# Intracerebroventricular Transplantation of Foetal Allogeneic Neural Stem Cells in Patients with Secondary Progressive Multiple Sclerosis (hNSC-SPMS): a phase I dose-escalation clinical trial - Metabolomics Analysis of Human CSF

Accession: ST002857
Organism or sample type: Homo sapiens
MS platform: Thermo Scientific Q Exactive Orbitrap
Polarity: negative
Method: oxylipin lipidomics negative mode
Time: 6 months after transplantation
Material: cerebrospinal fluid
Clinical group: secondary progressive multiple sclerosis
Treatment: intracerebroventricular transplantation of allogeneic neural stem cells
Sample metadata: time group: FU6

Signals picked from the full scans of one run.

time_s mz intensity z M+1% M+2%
53 427.011 4.1e4 - - -
53 237.008 3.8e4 - - -
53 448.993 3.5e4 - - -
53 237.002 3.4e4 - - -
53 166.948 3.4e4 - - -
53 144.958 3.2e4 - - -
53 413.904 2.4e5 - - -
53 276.086 1.7e5 - - -
53 261.041 1.6e5 - - -
53 132.867 1.5e5 - - -
53 222.030 1.5e5 - - -
53 325.016 1.4e5 - - -
53 171.946 1.3e5 - - -
53 217.030 1.3e5 - - -
53 208.983 1.2e5 - - -
53 479.923 1.1e5 - - -
53 139.050 1.1e5 - - -
53 137.035 1.1e5 - - -
53 257.076 1.1e5 - - -
53 166.061 1.0e5 - - -
53 258.997 1.0e5 - - -
53 347.979 9.8e4 - - -
53 405.007 9.5e4 - - -
53 258.959 9.1e4 - - -
53 467.959 8.7e4 - - -
53 180.077 8.6e4 - - -
53 371.011 8.4e4 - - -
53 207.923 8.1e4 - - -
53 111.019 8.0e4 - - -
53 415.901 7.9e4 - - -
53 381.040 7.8e4 - - -
53 316.956 7.8e4 - - -
53 271.071 7.7e4 - - -
53 326.984 7.5e4 - - -
53 510.852 7.5e4 - - -
53 269.942 7.0e4 - - -
53 252.980 6.9e4 - - -
53 287.972 6.8e4 - - -
53 227.905 6.6e4 - - -
53 204.941 6.0e4 - - -
